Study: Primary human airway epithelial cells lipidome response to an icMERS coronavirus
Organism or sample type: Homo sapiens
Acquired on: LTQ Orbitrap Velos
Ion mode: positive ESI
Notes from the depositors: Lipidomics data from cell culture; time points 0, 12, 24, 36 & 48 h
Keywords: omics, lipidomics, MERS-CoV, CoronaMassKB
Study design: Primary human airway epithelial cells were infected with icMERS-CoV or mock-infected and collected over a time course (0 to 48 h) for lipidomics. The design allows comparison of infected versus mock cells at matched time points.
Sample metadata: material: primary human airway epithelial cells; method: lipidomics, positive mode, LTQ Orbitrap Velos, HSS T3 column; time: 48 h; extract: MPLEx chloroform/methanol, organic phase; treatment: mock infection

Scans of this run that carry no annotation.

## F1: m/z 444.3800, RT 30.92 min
427.3391 100
315.1937 81
311.2930 44
259.1337 35
128.9529 30
328.3138 29
103.0749 29
132.9612 17
350.1167 16
420.3877 16
429.9733 16
177.9121 16
195.0021 15
322.2771 15
324.9185 14

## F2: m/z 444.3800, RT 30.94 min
427.3298 100
426.3517 84
371.3502 31
384.2785 25
385.3563 19
359.2122 17
388.2910 15
409.3481 11
300.3222 10
100.0989 10
429.0264 10
403.1585 9
223.2070 8
370.3658 7
313.2273 6
382.4687 5
436.1133 5
400.3920 5

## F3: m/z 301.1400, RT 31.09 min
284.2571 100
283.2071 55
241.1724 52
245.7256 37
189.1863 20
155.1574 20
191.2303 15
215.0771 15
204.2197 15
227.1951 12
244.2582 11
223.8296 10
231.2009 10
144.1521 9
123.1382 8
142.9558 8
201.0913 7
248.3112 7

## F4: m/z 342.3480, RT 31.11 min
300.3601 100
282.2287 84
306.3535 28
211.2491 21
283.2590 18
266.2228 14
219.1071 13
95.1147 12
301.0552 12
212.1713 12
251.2504 11
179.1340 11
257.1336 11
213.1753 10
217.1197 10
240.2764 10
286.3305 10
183.1528 10

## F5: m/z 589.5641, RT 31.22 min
571.3967 100
502.5667 53
529.3671 53
306.3105 30
504.9855 24
572.4323 23
503.6890 20
513.4933 20
530.7853 18
545.4647 16
531.4754 15
573.4819 14
515.7874 14
349.2555 13
477.3261 13
487.5250 11
470.7473 11
469.4148 11

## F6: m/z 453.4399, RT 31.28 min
435.3632 100
436.3899 85
395.3542 32
393.2940 31
417.4046 22
411.2492 19
397.3340 18
406.4767 16
369.1505 11
233.1952 10
391.3528 10
267.2398 10
410.2358 10
368.0991 9
327.2582 8
191.1516 8
138.1781 8
379.3699 8

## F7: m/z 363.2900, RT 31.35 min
345.3006 100
247.0974 97
99.1306 45
265.2100 36
149.0611 28
307.2648 20
305.3404 18
346.3540 17
327.1510 16
303.2345 13
293.2777 12
195.1703 11
321.1395 11
123.1586 9
288.8812 8
317.3226 8
237.2534 8
279.2503 8

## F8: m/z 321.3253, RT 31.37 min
303.3545 100
285.3279 22
263.2397 14
261.0866 14
207.1541 12
264.2303 11
293.2418 10
109.1143 10
275.2337 9
312.2671 9
236.1422 7
193.1662 7
89.1009 6
249.2610 6
192.1743 6
164.8862 6
104.0183 6
304.3034 6

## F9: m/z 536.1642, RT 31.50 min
299.0609 100
149.0445 61
281.0504 55
344.9755 35
167.0550 26
415.0355 18
359.0277 13
221.0839 11
223.0630 8
225.0423 8
239.0941 6
341.0166 6
326.9632 3
417.8555 3
355.0690 2

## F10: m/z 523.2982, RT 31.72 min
401.2377 100
325.2169 45
117.0551 14
221.1268 14
193.1028 10
309.1521 8
505.2882 7
401.8511 6
297.1986 3
445.3383 3
247.1719 2

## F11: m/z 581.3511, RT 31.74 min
563.5361 100
525.3003 74
521.5723 55
520.5708 45
497.2006 40
564.4769 36
519.4488 34
562.7654 30
496.2535 26
523.4028 26
507.5038 21
465.4803 20
552.3954 19
526.2903 18
461.4856 16
518.1990 14
491.5605 14
522.5108 11

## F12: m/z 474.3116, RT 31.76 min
457.2983 100
418.2651 60
325.2793 12
362.1881 7
331.2187 4
416.9586 2

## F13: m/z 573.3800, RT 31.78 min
555.3429 100
556.3931 47
513.3878 39
564.3488 33
515.4092 29
516.3627 21
488.2573 19
475.3227 17
531.1533 17
487.2271 16
409.9338 15
461.4894 14
499.3782 14
517.5516 12
529.4404 12
497.5152 12
489.0946 11
557.1580 11

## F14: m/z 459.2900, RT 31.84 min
403.2298 100
402.2264 32
347.1657 2
401.2232 2
441.2544 2
339.3242 2

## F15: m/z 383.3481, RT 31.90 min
365.3569 100
109.0664 98
127.0169 33
355.3554 33
347.2564 15
366.4121 14
323.0687 14
341.3047 5
325.2309 5
327.3023 5
324.3004 4
339.2625 4
281.2514 3
309.2174 3
179.1520 3
348.3373 3
253.1203 3
337.2966 3

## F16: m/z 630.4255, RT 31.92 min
612.4136 100
174.0450 58
156.0644 36
525.4479 35
613.4698 32
543.3808 32
545.2589 27
595.4833 12
572.5080 9
583.9753 8
208.0297 8
518.9407 8
614.7906 7
475.3963 6
573.3189 6
341.4232 6
512.4880 6
570.5162 5

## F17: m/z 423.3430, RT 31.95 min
405.3119 100
363.2239 17
406.1983 16
367.3203 10
377.3405 7
387.3701 5
379.1538 5
365.4464 5
319.3613 4
395.3776 3
307.3217 3
127.0681 3
207.0896 3
349.3612 3
123.0454 3
311.2690 3
279.0797 3
193.0288 3

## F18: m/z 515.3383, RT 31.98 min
459.2649 100
441.2538 34
403.2018 21
497.3157 4
347.1402 4
304.2977 3
154.8609 3
93.0659 3
93.9049 3
109.8754 3
205.0317 3
278.2081 3

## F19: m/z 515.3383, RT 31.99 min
459.2855 100
497.4929 38
441.3120 26
498.5150 15
496.7154 10
457.3118 9
455.2263 5
430.2570 5
460.0861 5
485.4588 4
471.1785 3
395.2036 3
427.4266 3
413.3395 3
431.1403 3
479.3078 2
369.3247 2
375.3347 2

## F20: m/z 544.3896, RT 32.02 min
432.5229 100
405.4550 38
526.5767 19
527.4457 16
525.8041 8
485.2885 7
293.3406 7
457.4086 7
509.4203 6
140.0589 5
459.2574 4
486.4351 3
535.5444 3
355.3973 3
508.2650 3
406.4629 2
501.4466 2

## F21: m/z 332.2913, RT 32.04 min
315.2574 100
314.3428 83
272.1280 24
290.3366 19
247.1910 17
274.1623 13
288.0207 13
171.1590 8
268.2122 8
248.2866 8
269.2871 7
296.1955 7
120.8763 7
267.0339 6
244.0440 6
291.0626 6
234.2076 6
227.2268 5

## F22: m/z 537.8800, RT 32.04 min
299.0609 100
149.0445 90
419.8508 82
301.0583 66
300.0613 66
281.0500 52
478.8652 42
283.0472 38
167.0553 36
322.9133 36
417.0326 36
282.0509 34
360.8379 27
416.0362 27
346.9732 25
344.9766 21
345.9757 21
151.0415 18

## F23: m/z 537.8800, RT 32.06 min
521.1616 100
520.0532 91
505.1871 33
504.1494 20
281.0737 17
283.1460 11
282.1789 10
522.0953 4
452.7697 4
478.7775 3
396.4250 3
479.4865 3
502.7286 2

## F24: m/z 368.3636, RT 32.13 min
340.3566 100
295.2986 20
326.3409 7
323.3308 6
350.3420 6
95.0852 5
284.2950 5
132.1379 5
109.1010 4
123.1166 4
308.3293 4
97.1009 4
282.3150 3
111.1168 3
239.2355 3
137.1319 2

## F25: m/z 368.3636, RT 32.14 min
340.3937 100
350.3373 46
284.2747 7
351.3131 6
308.2618 6
332.3588 4
132.1183 4
309.2441 3
327.1996 3
333.2795 2
305.1003 2
324.0742 2
323.1854 2

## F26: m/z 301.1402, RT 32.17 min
283.3166 100
284.2572 19
245.1583 15
240.1966 14
259.2642 12
271.8725 11
241.1672 11
189.1432 9
159.1791 9
244.0017 8
140.0992 7
243.2365 7
163.0880 5
153.0192 5
203.1871 5
183.1527 5
242.0934 5
282.2689 4

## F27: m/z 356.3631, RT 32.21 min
338.3574 100
339.2781 17
295.3242 5
296.2688 3
298.1474 2
314.2482 2

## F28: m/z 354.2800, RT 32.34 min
103.0857 100
175.0879 62
337.2926 39
336.3512 39
309.3674 14
296.3536 4
295.3535 3
163.1696 3
318.3071 2
266.9223 2

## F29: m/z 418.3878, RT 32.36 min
131.0186 100
400.4084 33
401.2754 29
418.3904 14
358.3258 10
361.1133 9
359.0636 7
383.3333 6
388.3226 6
360.2706 5
365.3566 5
362.2017 5
95.1144 4
97.1324 4
233.2708 4
137.1197 4
151.1390 4
291.3652 3

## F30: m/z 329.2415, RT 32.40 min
311.1979 100
312.2544 32
298.3118 27
253.0737 26
251.1090 21
268.2596 19
269.2386 16
209.1481 13
287.2282 9
285.3220 8
225.1521 8
255.1426 7
300.3432 7
175.2092 7
183.1196 7
273.1899 7
301.3491 6
211.9924 6

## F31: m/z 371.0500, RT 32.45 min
195.0356 100
340.3567 16
116.9678 13
329.0066 11
310.9960 8
371.0535 7
268.9493 7
353.0430 5
341.3594 3
159.0146 3
352.3575 2

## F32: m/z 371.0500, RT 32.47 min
340.4009 100
329.0196 97
353.2950 90
355.1940 40
195.1096 26
341.3557 23
295.0734 15
311.2332 12
354.4398 9
315.2465 9
259.2566 9
313.1949 8
314.3499 7
323.3846 7
327.2291 7
335.3203 5
283.1741 5
325.3446 5

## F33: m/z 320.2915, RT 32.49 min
301.3090 100
303.3447 59
226.1913 45
135.0933 36
263.3037 30
250.2235 27
221.2760 26
182.0211 23
279.0350 22
284.3201 21
275.1110 19
225.1844 16
159.1227 16
229.1467 16
185.1851 15
193.2392 15
176.1474 15
277.1540 13

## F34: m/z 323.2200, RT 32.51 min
305.2578 100
287.3120 15
277.2884 14
249.1837 9
137.1185 8
113.1302 8
165.1140 8
306.2625 8
281.2472 7
177.2212 6
265.3240 6
193.2359 5
266.3209 5
280.3174 4
197.2411 4
141.1508 4
264.3312 4
251.1914 4

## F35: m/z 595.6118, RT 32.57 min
298.3009 100
577.4617 10
578.4654 4
535.6198 3
559.3788 3
299.1284 2

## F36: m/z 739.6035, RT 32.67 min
703.6202 100
721.6643 34
455.3096 26
641.5891 18
722.4667 11
681.6652 7
679.6064 6
640.3008 5
619.7214 5
663.5762 4
707.6262 4
701.9584 4
329.1661 4
662.4479 4
453.7946 4
381.1488 4
548.3788 3
595.6619 3

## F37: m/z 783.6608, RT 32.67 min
184.0728 100
146.9814 75
600.5016 42
578.5243 21
724.4903 13
185.0764 13
599.5029 7
755.4881 5
542.6545 5
689.1629 5
370.6942 5
205.8251 5
296.7586 5
376.7349 5
323.0431 4
227.9534 4
186.0623 4
131.0584 4

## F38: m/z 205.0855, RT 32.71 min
163.0342 100
149.1457 54
187.1766 48
188.1674 24
163.8839 22
161.1781 7
135.1395 6
144.9913 6
129.1109 5
122.9733 4
114.0460 3
116.8977 2
101.0269 2
177.1931 2
102.0320 2

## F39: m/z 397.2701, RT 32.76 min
379.3396 100
378.3850 32
338.3197 23
323.3153 22
337.3076 16
339.2901 15
151.1253 15
380.3375 13
109.1057 11
141.1246 10
341.3290 9
309.3694 9
361.4111 8
123.1610 8
193.2333 8
369.4399 7
271.2479 7
368.4154 6

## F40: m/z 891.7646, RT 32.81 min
607.4576 100
804.6604 22
874.6121 17
873.7283 16
833.7313 12
803.8789 10
771.5497 8
608.2122 7
323.2064 5
585.4622 5
856.8105 5
831.7283 5
872.7037 4
775.0646 3
683.4883 3
685.9371 3
847.7834 3
834.6434 3

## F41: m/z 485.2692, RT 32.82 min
485.2710 100
425.1721 15
443.1836 10
228.1951 10
296.3307 9
164.9204 7
200.9258 4
256.1595 2
429.2492 2
336.0111 2
341.2346 2
186.0587 2
360.3757 2
205.0653 2
250.3094 2
311.2467 2
368.9418 2
181.0818 2

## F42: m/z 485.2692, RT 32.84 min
467.3777 100
443.3465 65
425.2427 57
466.4248 45
468.4202 33
427.4382 26
426.4365 20
449.4435 15
429.3939 14
359.3267 13
441.4048 11
201.0564 9
428.3344 8
397.2627 8
410.1968 7
440.3326 7
400.3886 6
453.4740 6

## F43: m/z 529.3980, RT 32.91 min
300.9095 100
164.9202 66
355.9276 38
318.9200 29
144.0630 28
262.9165 26
488.8873 20
361.9390 15
343.9268 14
463.8780 14
180.8945 12
313.9163 12
222.8781 11
487.2586 10
331.9286 10
470.8795 9
222.9511 8
276.9087 6

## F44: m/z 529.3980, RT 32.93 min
511.4160 100
512.3079 55
471.2924 42
444.1745 25
493.2147 22
473.3730 21
469.2961 21
487.2395 20
466.4135 18
244.9343 17
510.7460 17
465.7363 16
445.1298 15
485.4690 14
222.8567 12
488.8271 12
448.9395 12
337.9715 11

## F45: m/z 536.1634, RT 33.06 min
299.0612 100
281.0506 54
149.0446 50
415.0357 34
344.9758 23
167.0551 20
359.0277 16
223.0633 10
221.0840 9
239.0947 6
341.0168 6
225.0431 4
326.9652 3
355.0690 3

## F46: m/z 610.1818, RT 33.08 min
355.0695 100
285.0091 28
221.0841 25
299.0612 21
149.0446 16
239.0946 16
281.0506 12
415.0356 10
400.9836 8
418.9944 8
167.0551 6
344.9761 5
225.0430 3
489.0557 2
373.0808 2

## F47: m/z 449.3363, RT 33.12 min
393.1894 100
431.3814 69
391.4442 23
389.3347 8
432.4527 7
375.4384 6
403.4362 5
364.0580 5
388.6607 4
405.4731 3
123.1020 3
327.2664 3
390.0840 3
361.4170 3
137.1442 3
292.2163 2
323.1532 2
421.3731 2

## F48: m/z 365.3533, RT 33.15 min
347.3318 100
365.3553 32
329.3500 31
289.3039 15
155.0334 10
305.1262 9
307.2693 9
309.3053 7
123.1163 6
197.1989 6
189.2198 6
179.1328 6
323.3761 6
239.3013 6
281.1804 6
163.1357 5
151.1385 5
263.2794 5

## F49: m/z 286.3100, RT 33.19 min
268.2563 100
269.1655 55
244.2198 11
177.1244 8
212.2691 7
245.0417 6
201.1586 5
270.0047 4
224.9986 3
227.1999 3
254.2467 3
104.1124 3
242.0782 2
241.1615 2
230.2715 2
171.0447 2
184.2227 2
203.1834 2

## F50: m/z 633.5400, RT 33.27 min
521.4526 100
520.4489 46
478.4560 22
615.5863 19
477.4406 13
476.4287 6
548.1938 6
575.4765 5
365.4048 4
545.5984 4
392.4307 4
616.5631 4
589.4343 3
573.0161 3
549.1990 3
504.4922 3
522.3852 3
366.3808 3

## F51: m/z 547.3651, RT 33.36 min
529.4240 100
530.3593 85
487.5029 12
528.4434 11
485.4089 10
490.4672 9
504.2616 9
486.7820 8
417.2969 8
491.3864 8
489.1898 8
403.2480 8
473.3382 8
461.3945 7
502.3843 7
364.9858 7
459.1711 7
405.3779 7

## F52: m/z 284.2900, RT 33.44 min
266.3076 100
267.2186 54
242.2649 27
224.2778 20
202.1530 19
166.1997 17
239.2624 9
268.0059 8
223.1869 7
182.2238 6
226.2296 6
152.2006 6
199.1325 6
143.9824 5
240.1612 5
209.0271 5
230.0533 5
196.2298 5

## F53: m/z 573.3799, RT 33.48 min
555.5519 100
515.4259 81
554.8000 78
556.4015 59
513.2881 35
487.8923 29
564.4139 27
514.4750 26
543.5157 23
457.3414 20
537.5378 18
529.7642 16
495.4124 16
488.5464 15
475.3829 14
497.4885 14
517.2772 13
521.2253 12

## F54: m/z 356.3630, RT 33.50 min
338.3719 100
339.2708 28
300.3116 9
296.3090 8
328.3723 7
103.0902 6
282.3337 6
271.0330 5
312.3520 5
320.2769 5
321.2336 4
90.0763 4
314.3706 4
311.1927 3
301.1580 3
297.2100 3
177.1122 3
253.1360 2

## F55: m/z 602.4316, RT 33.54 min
515.3219 100
585.4763 59
584.4432 37
542.2906 18
544.5953 14
517.2388 11
559.5882 10
567.5578 10
439.4973 9
594.0008 9
524.2017 9
543.2498 9
482.8506 8
516.1268 7
413.4500 6
481.3803 6
545.4853 6
555.3153 5

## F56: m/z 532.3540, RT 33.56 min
514.6160 100
476.4200 73
515.4738 53
472.3907 35
447.1934 31
497.5627 29
475.4843 27
489.4265 24
474.5643 15
376.4196 13
513.7499 11
451.4498 10
488.3109 10
496.8778 9
491.1891 9
510.9799 9
399.2784 8
458.6987 8

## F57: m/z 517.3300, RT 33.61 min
405.2084 100
461.2713 61
404.2058 60
460.2681 15
348.1430 12
349.1456 12
517.3353 10
403.2017 10
347.1395 4

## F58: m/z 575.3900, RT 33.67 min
557.5126 100
516.4132 82
515.4807 27
558.4978 19
530.5331 17
556.8226 16
539.3760 16
531.4085 13
490.2502 13
513.5295 12
501.3915 10
514.7829 9
529.6245 7
481.2799 7
540.5485 7
491.1921 6
500.3936 5
486.4682 5

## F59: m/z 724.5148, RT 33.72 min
210.0963 100
706.6678 21
707.5907 18
626.7424 13
630.6262 11
665.6456 9
255.2249 8
664.6444 6
196.2362 4
666.6063 4
639.1848 4
680.8931 3
580.3887 3
227.2114 3
625.5396 3
688.5299 3
600.6302 3
682.5833 3

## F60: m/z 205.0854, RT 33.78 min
149.0416 100
187.2406 74
163.0583 33
135.1275 24
161.1064 18
177.1414 18
146.8597 15
104.1131 15
130.1148 15
172.9638 11
145.1409 9
121.1367 9
163.9492 9
132.9527 8
107.0689 8
148.0609 6
186.2046 5
117.0935 5

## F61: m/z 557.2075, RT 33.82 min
540.2471 100
539.6111 46
183.1236 13
339.9172 13
538.4267 12
371.2574 9
549.0321 7
483.3488 4
499.2849 4
500.3171 4
501.4189 4
472.3065 4
521.3826 4
427.3206 3
497.4635 3
513.0611 3
372.3690 2

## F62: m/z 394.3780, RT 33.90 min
376.3750 100
377.3593 54
336.3956 24
359.2841 15
334.2444 12
358.4102 11
352.3668 9
310.1847 9
335.0876 7
309.1571 7
338.2327 7
109.1150 7
350.9972 5
321.2955 5
254.1357 5
155.0095 5
211.0254 5
138.0914 4

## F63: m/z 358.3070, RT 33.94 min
296.3304 100
358.3073 68
317.8402 8
334.8445 4
340.3568 3

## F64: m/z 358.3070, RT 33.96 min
340.3703 100
296.3382 57
341.2163 23
298.0650 7
317.9607 7
302.1736 6
317.0248 5
298.9933 5
313.9763 4
322.2626 3
323.3656 3
300.0059 3
313.1909 3
282.0938 2
337.7369 2

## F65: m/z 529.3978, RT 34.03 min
417.2174 100
473.2800 95
300.9088 29
267.1134 20
355.9265 12
211.0513 10
262.9179 8
488.8861 7
361.1541 7
463.8794 7
318.9165 5
331.9295 5
361.9361 5
343.9266 4
506.8983 4
128.9531 3
313.9176 3
455.2686 3

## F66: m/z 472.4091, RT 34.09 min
455.3922 100
417.2375 96
347.2570 62
456.3357 55
389.2166 42
346.3326 39
415.1594 34
414.1949 28
413.1107 27
415.8399 21
411.3712 15
388.1357 15
438.2514 12
341.2479 12
399.2621 12
429.2177 10
464.1478 10
356.8282 9

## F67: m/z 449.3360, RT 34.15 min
431.4237 100
389.3803 19
406.9756 7
432.2977 6
364.0852 6
433.1657 5
123.1332 5
391.4080 5
393.2924 5
376.3437 5
347.3267 5
375.4539 4
421.5082 4
247.2304 4
395.3761 4
404.6722 3
390.3937 3
361.2646 3

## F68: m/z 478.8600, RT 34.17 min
461.4497 100
460.4821 96
419.0583 44
419.9879 39
360.9325 37
421.2969 36
436.8128 22
391.3577 16
418.0999 16
443.4046 14
416.6743 11
433.5176 10
393.2761 9
462.5238 9
415.3802 9
235.2148 8
435.2267 8
359.2958 7

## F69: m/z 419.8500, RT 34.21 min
401.3812 100
402.3302 69
403.2770 48
362.0497 36
363.3863 29
360.0763 26
361.1594 24
275.2451 21
364.3131 20
123.1268 14
359.3729 14
127.1111 13
375.2273 12
373.3473 11
376.1039 11
411.0817 10
384.3468 10
335.2504 9

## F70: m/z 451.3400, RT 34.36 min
433.3551 100
391.4005 25
434.4294 16
392.3730 10
169.1420 6
409.1923 6
329.2453 5
395.3323 5
405.3589 5
410.2636 4
407.4423 4
349.2129 4
366.0858 4
277.1380 4
406.4464 4
207.2444 3
351.3590 3
148.9900 3

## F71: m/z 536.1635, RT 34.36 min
299.0609 100
149.0445 57
281.0504 54
344.9756 35
417.8558 28
167.0550 24
415.0353 14
359.0274 13
221.0838 11
358.8431 10
225.0424 9
223.0629 8
239.0950 7
320.9181 7
341.0161 6
476.8684 5
302.9072 4
326.9639 4

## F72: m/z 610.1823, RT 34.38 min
355.0690 100
285.0088 29
221.0837 26
299.0607 20
239.0943 16
149.0444 14
281.0502 13
415.0351 9
400.9832 9
418.9937 9
167.0549 6
344.9756 5
525.7843 3
489.0542 3
373.0804 3
225.0415 2
550.7919 2
509.7921 2

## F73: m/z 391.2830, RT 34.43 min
279.1009 100
149.0019 88
113.0855 36
373.8708 26
261.0197 22
349.9895 20
166.9827 14
373.0675 10
331.0743 3
279.9379 3
349.2928 2

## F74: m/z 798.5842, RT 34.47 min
739.6984 100
780.5408 93
781.4771 39
713.3126 38
657.6707 37
740.6530 29
543.6300 29
738.6835 28
755.0787 24
656.6038 18
615.3042 17
763.8690 17
684.6982 15
677.8811 15
627.6071 15
754.1782 14
755.9176 13
599.3917 13
